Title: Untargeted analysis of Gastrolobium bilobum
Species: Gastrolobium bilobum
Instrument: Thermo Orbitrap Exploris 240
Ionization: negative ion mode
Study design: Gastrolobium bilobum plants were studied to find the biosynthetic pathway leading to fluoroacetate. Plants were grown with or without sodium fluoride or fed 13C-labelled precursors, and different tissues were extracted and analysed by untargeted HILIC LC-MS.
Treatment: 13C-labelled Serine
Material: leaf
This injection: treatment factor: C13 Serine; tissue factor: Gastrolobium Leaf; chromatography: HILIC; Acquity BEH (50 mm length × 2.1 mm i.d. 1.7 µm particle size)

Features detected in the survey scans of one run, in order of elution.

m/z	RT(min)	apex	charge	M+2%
88.0040	1.13	8.3e4	-	-
365.0678	1.13	5.6e4	-	-
347.0982	1.13	5.8e4	-	-
316.7390	1.13	5.0e4	-	-
337.0189	1.13	8.1e4	-	-
321.0464	1.13	7.5e4	-	-
173.0455	1.13	5.7e4	-	-
144.9235	1.14	2.9e5	-	-
228.0838	1.14	1.4e5	-	-
307.0173	1.14	1.4e5	-	-
292.0311	1.14	1.4e5	-	-
257.9868	1.14	6.4e4	-	-
117.0194	1.14	6.0e4	-	-
335.0621	1.14	5.3e4	-	-
237.0089	1.14	2.5e5	-	-
400.9448	1.14	1.3e5	-	-
330.0832	1.14	7.1e4	-	-
262.9055	1.14	6.8e4	-	-
289.9243	1.14	6.6e4	-	-
347.0117	1.14	5.8e4	-	-
331.9478	1.14	1.1e5	-	-
272.9432	1.14	6.3e4	-	-
270.9460	1.14	6.2e4	-	-
256.0197	1.14	4.9e5	-	-
230.9980	1.14	7.7e4	-	-
344.9789	1.14	5.9e4	-	-
335.9423	1.14	5.9e4	-	-
390.8704	1.14	5.2e4	-	-
250.0027	1.15	1.1e5	-	-
287.1501	1.15	1.3e5	-	-
307.9347	1.15	1.1e5	-	-
371.0043	1.15	5.1e4	-	-
417.0788	1.15	4.8e5	-	-
272.0260	1.15	2.4e5	-	-
245.0070	1.15	7.7e4	-	-
68.9958	1.15	6.3e4	-	-
116.9285	1.15	1.4e5	-	-
347.0734	1.15	7.6e4	-	-
291.0728	1.16	1.8e5	-	-
280.9157	1.16	9.9e4	-	-
323.0234	1.16	7.0e4	-	-
327.0236	1.16	1.2e5	-	-
317.0878	1.16	8.8e4	-	-
178.8153	1.16	5.7e4	-	-
383.9903	1.16	1.2e5	-	-
333.0938	1.16	6.9e4	-	-
337.0776	1.16	5.1e4	-	-
351.0569	1.16	1.1e5	-	-
554.9964	1.16	9.1e4	-	-
302.0453	1.16	8.1e4	-	-
436.8748	1.16	7.7e4	-	-
231.9393	1.16	6.1e4	-	-
408.0553	1.16	5.7e4	-	-
188.9419	1.16	5.2e4	-	-
342.9870	1.17	2.7e5	-	-
311.0498	1.17	1.9e5	-	-
66.0098	1.17	1.2e5	-	-
309.0671	1.17	8.8e4	-	-
403.0998	1.17	6.6e4	-	-
418.0822	1.17	9.0e4	-	-
405.0064	1.17	8.7e4	-	-
360.9980	1.17	7.4e4	-	-
111.0087	1.17	5.1e5	-	-
340.9214	1.17	8.3e4	-	-
407.0520	1.17	3.4e5	-	-
90.9999	1.17	3.1e5	-	-
129.9364	1.17	1.0e5	-	-
325.0778	1.17	6.4e4	-	-
332.0734	1.17	6.0e4	-	-
388.9926	1.17	1.4e5	-	-
391.1360	1.17	1.1e5	-	-
68.9958	1.17	7.9e4	-	-
159.0300	1.17	7.1e4	-	-
227.0539	1.18	9.4e4	-	-
93.0079	1.18	4.5e5	-	-
195.0510	1.18	1.7e5	-	-
129.9758	1.18	7.6e4	-	-
146.0347	1.18	6.9e4	-	-
488.9175	1.18	6.1e4	-	-
245.0779	1.18	5.8e4	-	-
100.9336	1.18	1.8e5	-	-
68.0142	1.18	5.3e4	-	-
227.0570	1.18	1.0e5	-	-
410.9745	1.18	5.3e4	-	-
489.1977	1.18	5.1e4	-	-
291.0836	1.19	1.1e5	-	-
149.0455	1.19	9.4e4	-	-
339.0932	1.19	2.2e5	1	-
325.1140	1.19	2.0e5	-	-
347.0983	1.19	1.1e5	-	-
227.0602	1.19	8.7e4	-	-
147.0663	1.19	1.2e5	-	-
325.1843	1.19	6.1e4	-	-
328.0788	1.20	3.5e5	1	-
342.1042	1.20	3.3e5	1	-
308.0736	1.20	1.4e5	-	-
364.0884	1.20	6.1e4	-	-
289.9241	1.20	5.1e4	-	-
84.0090	1.21	2.1e5	-	-
253.0313	1.21	2.1e5	-	-
194.9243	1.21	6.3e4	-	-
210.8673	1.21	5.8e4	-	-
146.9660	1.21	5.8e5	-	-
278.0409	1.21	6.6e4	-	-
294.0468	1.21	6.0e4	-	-
452.2139	1.21	4.6e5	1	-
224.9088	1.21	2.1e5	-	-
425.1948	1.21	7.2e4	-	-
185.9494	1.21	6.0e4	-	-
243.8992	1.22	4.1e5	-	-
435.2236	1.22	3.6e5	1	-
84.0091	1.22	2.8e5	-	-
245.8948	1.22	1.9e5	-	-
215.8803	1.22	8.4e4	-	-
195.9060	1.22	7.4e4	-	-
163.9288	1.22	6.7e4	-	-
268.0050	1.22	6.3e4	-	-
227.0534	1.22	5.9e4	-	-
212.8848	1.22	1.7e5	-	-
124.9840	1.22	1.0e5	-	-
254.0015	1.22	7.1e4	-	-
236.9006	1.22	7.0e4	-	-
188.8948	1.22	6.3e4	-	-
192.9109	1.22	6.0e4	-	-
517.1926	1.22	5.0e4	-	-
240.9021	1.22	1.1e5	-	-
275.0524	1.22	5.6e4	-	-
485.1302	1.22	5.5e4	-	-
207.9186	1.22	3.0e5	-	-
239.9034	1.22	1.1e5	-	-
213.8832	1.22	8.5e4	-	-
122.0247	1.22	7.3e4	-	-
157.8719	1.23	1.2e5	-	-
314.0519	1.23	6.6e4	-	-
478.1566	1.23	3.3e5	1	-
68.9959	1.23	7.7e4	-	-
388.0919	1.23	5.9e4	-	-
461.1667	1.23	2.0e5	-	-
120.0316	1.23	1.7e5	-	-
451.1378	1.23	6.5e4	-	-
378.1041	1.24	1.1e5	-	-
325.1504	1.24	5.9e4	-	-
190.8586	1.24	5.5e4	-	-
366.8572	1.24	9.1e4	-	-
361.1141	1.24	1.2e5	-	-
168.8871	1.24	9.4e4	-	-
164.0578	1.24	9.1e4	-	-
376.8124	1.24	6.7e4	-	-
394.0991	1.24	6.2e4	-	-
506.1878	1.24	1.7e5	-	-
281.0514	1.24	1.5e5	-	-
328.1250	1.24	8.9e4	-	-
377.1089	1.24	7.2e4	-	-
462.1704	1.24	5.6e4	-	-
144.9433	1.24	5.6e4	-	-
192.9286	1.25	1.6e5	-	-
311.1347	1.25	1.0e5	-	-
226.9092	1.25	8.8e4	-	-
195.8552	1.25	6.2e4	-	-
489.1978	1.25	7.8e4	-	-
271.9212	1.25	5.1e4	-	-
191.8551	1.26	3.8e5	-	-
189.0768	1.26	2.3e5	-	-
197.8522	1.26	8.3e4	-	-
347.0731	1.26	6.1e4	-	-
199.8869	1.26	1.1e5	-	-
161.8846	1.26	5.4e4	-	-
245.9842	1.26	1.7e5	-	-
141.8681	1.26	1.4e5	-	-
102.9488	1.26	1.2e5	-	-
172.8679	1.26	9.9e4	-	-
171.9469	1.26	5.4e4	-	-
353.8486	1.26	4.9e4	-	-
386.8412	1.26	2.6e5	1	-
180.8996	1.26	1.9e5	-	-
186.8976	1.26	1.5e5	-	-
143.8652	1.26	9.7e4	-	-
307.8559	1.26	7.1e4	-	-
153.9000	1.26	6.2e4	-	-
188.9493	1.26	5.9e4	-	-
188.8614	1.27	1.1e5	-	-
185.8657	1.27	2.2e5	-	-
258.9159	1.27	1.4e5	-	-
349.8671	1.27	1.2e5	-	-
146.9234	1.27	8.2e4	-	-
159.8868	1.27	7.6e4	-	-
225.8974	1.27	5.6e4	-	-
275.8797	1.27	5.5e4	-	-
250.0429	1.27	1.0e5	-	-
228.9994	1.27	1.0e5	-	-
285.9086	1.27	7.1e4	-	-
136.9098	1.27	6.3e4	-	-
388.8411	1.27	5.2e4	-	-
335.8619	1.27	4.9e4	-	-
369.1402	1.27	2.9e5	1	-
359.1115	1.27	1.5e5	-	-
170.8708	1.27	1.4e5	-	-
227.0595	1.27	6.8e4	-	-
371.0652	1.27	5.8e4	-	-
199.8500	1.27	5.1e4	-	-
197.8898	1.28	3.0e5	-	-
165.0225	1.28	7.7e4	-	-
159.8787	1.28	5.5e4	-	-
190.8883	1.28	8.1e4	-	-
161.0821	1.28	6.8e4	-	-
103.0037	1.28	3.5e5	-	-
179.0384	1.28	1.8e5	-	-
191.9320	1.28	7.3e4	-	-
182.8967	1.28	7.3e4	-	-
338.8593	1.28	6.5e4	-	-
282.0386	1.28	6.1e5	-	-
326.8298	1.28	5.0e4	-	-
360.0549	1.29	4.2e5	1	-
284.0356	1.29	1.7e5	-	-
437.1243	1.29	1.3e5	-	-
464.1409	1.29	4.7e5	-	-
164.8361	1.29	3.4e5	-	-
441.1612	1.29	7.4e4	-	-
427.1811	1.29	6.0e4	-	-
187.8887	1.29	5.2e4	-	-
444.1721	1.29	7.8e4	-	-
410.0516	1.29	7.7e4	-	-
283.0418	1.29	6.9e4	-	-
89.0244	1.29	5.4e5	1	10
465.1443	1.29	1.1e5	-	-
364.8733	1.29	5.9e4	-	-
293.0130	1.29	5.9e4	-	-
166.8332	1.30	5.4e4	-	-
93.0079	1.30	4.0e5	-	-
433.2079	1.30	1.5e5	-	-
519.1718	1.30	1.3e5	-	-
232.7639	1.30	6.0e4	-	-
216.9441	1.30	5.6e5	-	-
206.9153	1.30	3.4e5	-	-
288.9652	1.30	1.5e5	-	-
388.8901	1.30	6.6e4	-	-
321.9035	1.30	5.3e4	-	-
73.0295	1.30	2.3e5	-	-
461.1667	1.30	1.6e5	1	-
242.8920	1.30	1.6e5	-	-
233.9359	1.30	1.5e5	-	-
450.1982	1.30	1.4e5	1	-
269.9111	1.30	1.2e5	-	-
257.0280	1.30	9.9e4	-	-
231.0122	1.30	9.9e4	-	-
244.8892	1.30	9.5e4	-	-
185.0067	1.30	9.0e4	-	-
170.8333	1.30	8.0e4	-	-
158.8467	1.30	7.4e4	-	-
436.0735	1.30	5.8e4	-	-
279.0360	1.30	5.4e4	-	-
180.8129	1.30	5.1e4	-	-
261.9417	1.30	4.9e4	-	-
350.0729	1.31	2.4e5	1	-
478.1566	1.31	2.0e5	1	-
257.9473	1.31	1.5e5	-	-
297.0464	1.31	1.3e5	-	-
224.8035	1.31	8.6e4	-	-
68.9959	1.31	8.2e4	-	-
227.0539	1.31	6.2e4	-	-
296.9305	1.31	5.8e4	-	-
533.1877	1.31	5.6e4	-	-
176.8173	1.31	5.6e4	-	-
311.9238	1.31	4.9e4	-	-
59.0138	1.31	3.8e5	-	-
362.8747	1.31	1.9e5	-	-
214.9178	1.31	1.3e5	-	-
208.9124	1.31	1.3e5	-	-
274.9496	1.31	9.9e4	-	-
284.9316	1.31	8.5e4	-	-
451.1377	1.31	5.0e4	-	-
301.0153	1.31	3.2e5	1	-
192.8996	1.31	1.5e5	-	-
277.8608	1.31	9.1e4	-	-
199.9418	1.31	9.1e4	-	-
235.9186	1.31	6.9e4	-	-
243.8813	1.31	6.4e4	-	-
292.1387	1.31	5.6e4	-	-
315.8335	1.31	5.4e4	-	-
187.0596	1.31	5.1e4	-	-
310.9473	1.31	4.9e4	-	-
273.0018	1.31	4.9e4	-	-
255.8222	1.31	3.9e5	-	-
257.8192	1.31	3.7e5	-	-
161.0092	1.31	2.9e5	-	-
261.8924	1.31	1.8e5	-	-
288.9290	1.31	1.3e5	-	-
263.8893	1.31	1.1e5	-	-
201.9970	1.31	1.1e5	-	-
297.8691	1.31	1.1e5	-	-
279.8580	1.31	9.3e4	-	-
216.9154	1.31	8.4e4	-	-
251.9998	1.31	5.9e4	-	-
172.9543	1.31	5.4e4	-	-
259.8161	1.32	1.1e5	-	-
299.8660	1.32	1.1e5	-	-
241.8843	1.32	1.1e5	-	-
214.9964	1.32	6.6e4	-	-
195.8109	1.32	6.2e4	-	-
271.9081	1.32	5.4e4	-	-
218.9443	1.32	5.2e4	-	-
245.1295	1.32	3.6e5	1	-
186.0561	1.32	3.3e5	-	-
291.1351	1.32	2.9e5	-	-
185.9262	1.32	9.2e4	-	-
379.0153	1.32	8.2e4	-	-
278.9002	1.32	5.2e4	-	-
243.9316	1.32	5.1e4	-	-
242.0154	1.32	1.7e5	-	-
315.8845	1.32	9.9e4	-	-
317.8815	1.32	7.8e4	-	-
547.2035	1.32	7.4e4	-	-
197.8079	1.32	7.4e4	-	-
178.8152	1.32	7.0e4	-	-
227.8688	1.32	5.0e4	-	-
381.0312	1.32	2.6e5	-	-
159.0299	1.32	2.0e5	-	-
224.0047	1.32	1.0e5	-	-
177.0629	1.32	6.1e4	-	-
291.0358	1.33	1.9e5	-	-
308.0624	1.33	9.4e4	-	-
111.0087	1.33	3.8e5	-	-
492.1722	1.33	2.4e5	-	-
277.0201	1.33	5.5e4	-	-
476.1855	1.33	1.5e5	-	-
297.1192	1.33	7.7e4	-	-
136.8631	1.33	4.4e5	-	-
120.0316	1.33	1.8e5	-	-
405.0061	1.33	9.0e4	-	-
331.9477	1.33	8.1e4	-	-
85.0295	1.34	2.5e5	-	-
427.1609	1.34	1.5e5	-	-
272.9340	1.34	1.3e5	-	-
138.8602	1.34	1.1e5	-	-
554.9969	1.34	7.7e4	-	-
493.1758	1.34	4.9e4	-	-
290.9446	1.34	3.2e5	-	-
351.0570	1.34	3.0e5	-	-
155.8742	1.34	2.0e5	-	-
238.0287	1.34	1.2e5	-	-
68.0142	1.34	6.9e4	-	-
101.0244	1.34	5.8e4	-	-
130.0227	1.34	5.5e4	-	-
437.1218	1.34	1.6e5	-	-
304.0297	1.34	1.4e5	-	-
250.0028	1.34	6.4e4	-	-
339.0932	1.34	5.9e4	-	-
371.0653	1.34	5.5e4	-	-
208.9859	1.34	4.0e5	-	-
142.9986	1.34	3.6e5	-	-
189.0768	1.34	1.7e5	-	-
190.0357	1.34	1.7e5	-	-
281.0514	1.34	1.2e5	-	-
147.0300	1.34	6.6e4	-	-
61.9892	1.34	5.9e4	-	-
453.1980	1.34	5.3e4	-	-
464.1408	1.35	4.2e5	1	-
253.0314	1.35	2.7e5	-	-
316.7391	1.35	1.0e5	-	-
71.0139	1.35	1.0e5	-	-
401.1454	1.35	6.8e4	-	-
340.9213	1.35	6.4e4	-	-
364.0523	1.35	6.4e4	-	-
348.8590	1.35	6.1e4	-	-
335.9420	1.35	6.0e4	-	-
336.9990	1.35	5.3e4	-	-
88.0040	1.35	5.3e4	-	-
383.0469	1.35	4.9e5	1	-
210.9830	1.35	1.8e5	-	-
226.0124	1.35	1.6e5	-	-
57.0346	1.35	1.2e5	-	-
145.0143	1.35	1.1e5	-	-
280.0308	1.35	6.6e4	-	-
325.1845	1.35	6.5e4	-	-
174.0125	1.35	1.7e5	-	-
248.9241	1.35	9.8e4	-	-
418.8642	1.35	6.1e4	-	-
287.0019	1.35	2.4e5	-	-
237.0087	1.35	2.0e5	1	-
153.0329	1.35	1.6e5	-	-
154.0363	1.35	1.5e5	-	-
155.0396	1.35	1.0e5	-	-
436.8748	1.35	8.0e4	-	-
337.0189	1.35	7.8e4	-	-
216.0285	1.35	6.9e4	-	-
83.0137	1.35	5.3e4	-	-
214.0218	1.36	2.1e5	-	-
280.9157	1.36	1.0e5	-	-
145.9418	1.36	5.7e4	-	-
228.0095	1.36	5.2e4	-	-
199.8868	1.36	5.1e4	-	-
152.0295	1.36	2.4e5	-	-
215.0252	1.36	6.0e4	-	-
272.0259	1.36	5.4e4	-	-
265.0192	1.36	4.9e4	-	-
296.9565	1.36	6.5e4	-	-
497.1672	1.36	9.1e4	-	-
278.0519	1.36	6.8e4	-	-
249.9291	1.36	5.7e4	-	-
248.0800	1.37	2.9e5	2	-
